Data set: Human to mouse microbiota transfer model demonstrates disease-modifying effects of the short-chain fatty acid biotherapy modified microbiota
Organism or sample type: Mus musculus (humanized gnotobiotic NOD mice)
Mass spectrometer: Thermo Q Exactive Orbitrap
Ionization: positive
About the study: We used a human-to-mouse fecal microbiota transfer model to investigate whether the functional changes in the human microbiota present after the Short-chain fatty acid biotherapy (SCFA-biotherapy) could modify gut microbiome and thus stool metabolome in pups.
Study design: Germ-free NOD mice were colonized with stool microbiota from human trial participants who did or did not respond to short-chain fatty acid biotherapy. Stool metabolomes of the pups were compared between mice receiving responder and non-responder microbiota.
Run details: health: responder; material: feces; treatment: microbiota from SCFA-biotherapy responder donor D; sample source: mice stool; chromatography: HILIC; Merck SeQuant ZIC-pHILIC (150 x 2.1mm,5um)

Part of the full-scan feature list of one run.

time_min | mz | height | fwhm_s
13.90 | 217.0688 | 1.2e7 | 16
13.90 | 234.0977 | 1.0e7 | 29
13.90 | 294.1063 | 6.3e6 | 16
13.90 | 306.1186 | 5.9e6 | 26
13.90 | 132.1022 | 5.7e6 | 14
13.92 | 104.0707 | 2.9e7 | 6
13.96 | 274.1879 | 5.8e6 | 17
14.03 | 176.0923 | 9.4e6 | 38
14.03 | 250.1291 | 5.8e6 | 23
14.04 | 104.0708 | 4.3e7 | 11
14.09 | 258.1101 | 8.6e6 | 15
14.09 | 192.0661 | 6.9e6 | 26
14.09 | 238.0716 | 5.7e6 | 26
14.18 | 219.1345 | 7.0e6 | 17
14.18 | 297.1450 | 7.0e6 | 16
14.22 | 273.1448 | 8.7e6 | 16
14.22 | 277.1396 | 8.2e6 | 20
14.27 | 288.1081 | 3.3e7 | 16
14.27 | 291.1555 | 2.6e7 | 16
14.27 | 146.0815 | 7.1e6 | 18
14.30 | 295.1140 | 1.8e7 | 20
14.30 | 228.0508 | 5.7e6 | 35
14.36 | 276.1438 | 1.1e7 | 20
14.36 | 239.1396 | 7.6e6 | 16
14.38 | 269.1502 | 8.1e6 | 18
14.38 | 264.0719 | 5.8e6 | 21
14.39 | 172.0609 | 6.4e6 | 24
14.39 | 274.1040 | 5.6e6 | 16
14.41 | 226.0717 | 5.7e6 | 16
14.42 | 190.0716 | 5.0e7 | 17
14.42 | 132.0658 | 4.6e7 | 15
14.42 | 212.0536 | 1.0e7 | 26
14.44 | 203.1396 | 1.7e7 | 19
14.44 | 205.0825 | 1.3e7 | 17
14.45 | 307.1504 | 2.4e7 | 21
14.45 | 256.0933 | 5.9e6 | 16
14.47 | 159.0768 | 1.0e7 | 15
14.47 | 356.1816 | 6.4e6 | 18
14.48 | 120.0658 | 4.3e7 | 18
14.53 | 229.1299 | 1.2e8 | 17
14.56 | 203.0532 | 1.6e7 | 23
14.57 | 156.0771 | 6.4e7 | 18
14.59 | 217.1300 | 3.5e7 | 15
14.60 | 132.0770 | 1.9e7 | 14
14.62 | 302.1351 | 2.4e7 | 21
14.63 | 316.1504 | 6.4e6 | 17
14.65 | 230.1145 | 5.7e6 | 16
14.69 | 225.1239 | 2.3e7 | 13
14.74 | 189.1239 | 1.1e8 | 15
14.74 | 175.0718 | 1.6e7 | 17
14.74 | 134.0815 | 1.2e7 | 18
14.74 | 317.1459 | 7.2e6 | 18
14.80 | 90.0551 | 4.6e7 | 12
14.80 | 298.1766 | 6.2e6 | 38
14.82 | 145.0975 | 1.6e7 | 17
14.83 | 342.1400 | 7.6e6 | 30
14.88 | 267.0981 | 6.0e6 | 17
14.89 | 148.0607 | 4.1e8 | 17
14.89 | 299.1605 | 2.6e7 | 15
14.89 | 348.1286 | 1.6e7 | 17
14.89 | 274.1401 | 1.1e7 | 22
14.89 | 351.1765 | 1.1e7 | 27
14.89 | 102.0551 | 7.6e6 | 17
14.89 | 306.1184 | 6.5e6 | 19
14.89 | 206.1028 | 5.9e6 | 15
14.92 | 310.1137 | 6.3e6 | 26
14.95 | 227.1396 | 5.9e6 | 20
14.97 | 130.0501 | 9.0e7 | 22
15.00 | 276.1194 | 3.8e7 | 17
15.00 | 190.1192 | 1.6e7 | 16
15.00 | 357.1657 | 9.1e6 | 16
15.03 | 273.1562 | 8.2e7 | 15
15.03 | 175.1082 | 1.2e7 | 15
15.04 | 147.0767 | 1.2e8 | 15
15.04 | 154.0876 | 1.0e7 | 15
15.06 | 146.0927 | 1.0e8 | 15
15.06 | 224.0559 | 7.3e6 | 18
15.07 | 271.1292 | 1.8e7 | 16
15.09 | 458.2656 | 1.0e7 | 55
15.09 | 240.1348 | 8.6e6 | 22
15.11 | 262.1403 | 8.8e6 | 13
15.12 | 285.1199 | 1.1e7 | 15
15.20 | 244.2024 | 5.2e7 | 21
15.20 | 320.1455 | 9.4e6 | 16
15.21 | 255.1343 | 7.4e7 | 15
15.21 | 371.2292 | 6.0e6 | 15
15.24 | 134.0450 | 3.3e7 | 15
15.27 | 301.1514 | 3.1e7 | 16
15.32 | 329.1727 | 5.8e6 | 20
15.35 | 100.0758 | 3.4e7 | 15
15.36 | 118.0864 | 7.0e8 | 15
15.36 | 101.0598 | 7.2e7 | 15
15.39 | 87.0441 | 8.3e6 | 9
15.39 | 248.1133 | 8.2e6 | 19
15.41 | 266.1238 | 1.8e8 | 21
15.42 | 104.0707 | 1.2e8 | 15
15.42 | 176.1034 | 9.4e6 | 16
15.44 | 303.1303 | 1.1e8 | 21
15.44 | 493.2818 | 4.8e7 | 76
15.45 | 203.1145 | 6.3e6 | 15
15.47 | 212.1217 | 1.1e7 | 18
15.50 | 304.1340 | 1.5e7 | 20
15.50 | 198.0978 | 9.7e6 | 46
15.52 | 216.0637 | 1.2e7 | 13
15.52 | 262.1038 | 5.6e6 | 16
15.53 | 252.1082 | 2.3e7 | 17
15.55 | 146.0815 | 1.0e8 | 25
15.55 | 184.0739 | 5.0e7 | 43
15.55 | 321.1278 | 9.3e6 | 15
15.55 | 219.0271 | 8.3e6 | 15
15.56 | 128.0708 | 7.0e6 | 26
15.59 | 337.1610 | 9.7e6 | 19
15.59 | 164.0922 | 9.6e6 | 31
15.61 | 272.1357 | 9.9e6 | 17
15.62 | 434.1898 | 3.5e7 | 30
15.64 | 259.1406 | 4.0e7 | 15
15.65 | 197.0563 | 1.5e7 | 15
15.67 | 297.0965 | 5.6e6 | 15
15.77 | 398.1329 | 6.6e6 | 16
15.77 | 360.1769 | 6.0e6 | 17
15.79 | 315.1554 | 2.7e7 | 27
15.80 | 371.1818 | 9.3e6 | 16
15.86 | 305.1462 | 1.2e7 | 20
15.88 | 176.1035 | 1.1e8 | 14
15.88 | 214.0594 | 2.1e7 | 15
15.88 | 399.1452 | 9.7e6 | 19
15.89 | 159.0768 | 3.7e7 | 15
15.91 | 192.1600 | 1.7e7 | 16
15.91 | 246.1565 | 1.1e7 | 25
15.94 | 106.0500 | 9.9e6 | 15
16.02 | 303.1667 | 2.5e7 | 17
16.03 | 230.1867 | 2.8e8 | 21
16.03 | 218.1504 | 9.8e6 | 16
16.03 | 301.1512 | 9.6e6 | 53
16.03 | 288.0942 | 6.6e6 | 65
16.03 | 341.1225 | 5.8e6 | 15
16.05 | 281.1501 | 8.9e6 | 15
16.05 | 351.2127 | 6.5e6 | 28
16.17 | 407.2294 | 5.6e6 | 17
16.23 | 116.0708 | 1.8e7 | 15
16.25 | 134.0815 | 7.9e7 | 14
16.25 | 204.0985 | 6.0e6 | 23
16.26 | 304.1872 | 8.2e6 | 15
16.29 | 334.1614 | 7.9e6 | 20
16.41 | 289.1512 | 1.1e7 | 16
16.43 | 383.2295 | 2.4e7 | 17
16.45 | 180.0872 | 5.7e6 | 19
16.48 | 262.1402 | 1.2e7 | 14
16.54 | 263.1607 | 9.2e6 | 20
16.54 | 276.1196 | 8.3e6 | 38
16.55 | 297.1450 | 3.1e7 | 16
16.57 | 369.2138 | 2.5e7 | 17
16.68 | 176.8758 | 1.1e7 | 41
16.74 | 94.9298 | 7.8e6 | 40
16.78 | 391.1712 | 1.9e7 | 17
16.83 | 219.1345 | 3.3e7 | 14
16.83 | 250.0515 | 6.4e6 | 98
16.89 | 247.1405 | 1.9e7 | 15
16.98 | 249.1450 | 9.0e6 | 27
17.01 | 291.1670 | 1.2e7 | 14
17.10 | 319.1614 | 2.5e8 | 15
17.10 | 357.1174 | 5.8e7 | 15
17.10 | 399.2245 | 8.3e6 | 16
17.12 | 263.0878 | 1.5e7 | 14
17.12 | 187.1446 | 1.2e7 | 26
17.38 | 309.1662 | 7.6e6 | 35
17.39 | 277.1514 | 6.9e6 | 15
17.50 | 216.1475 | 1.1e7 | 17
17.53 | 357.1658 | 7.8e6 | 24
17.61 | 301.1512 | 6.6e6 | 19
17.64 | 263.1606 | 1.7e7 | 56
17.70 | 205.1189 | 4.1e7 | 14
17.72 | 321.1774 | 8.5e6 | 14
17.87 | 269.1423 | 1.0e7 | 23
18.06 | 148.1335 | 7.8e8 | 23
18.28 | 247.1852 | 9.3e6 | 31
18.34 | 246.1816 | 7.8e7 | 32
18.37 | 337.1722 | 2.8e7 | 21
18.64 | 247.1657 | 1.9e7 | 22
18.66 | 124.0872 | 2.9e7 | 34
18.79 | 159.1496 | 3.1e7 | 29
18.95 | 133.0975 | 1.4e7 | 36
18.95 | 266.1868 | 5.9e6 | 36
18.95 | 116.0708 | 5.7e6 | 37
19.09 | 351.1766 | 1.2e7 | 20
19.11 | 260.1554 | 1.1e7 | 51
19.22 | 206.1525 | 8.8e6 | 25
19.50 | 226.1555 | 6.2e7 | 30
19.67 | 227.1760 | 9.8e6 | 320
19.69 | 315.1708 | 1.0e7 | 32
19.73 | 213.1436 | 1.4e7 | 29
19.75 | 195.1134 | 1.5e7 | 28
19.81 | 237.1603 | 1.0e7 | 37
19.83 | 212.1399 | 1.3e8 | 30
19.83 | 128.1072 | 8.4e6 | 29
19.92 | 340.2599 | 3.7e7 | 247
19.97 | 375.1918 | 3.0e7 | 26
19.97 | 288.2286 | 7.1e6 | 17
19.99 | 340.7616 | 1.7e7 | 225
20.02 | 144.6181 | 1.9e7 | 17
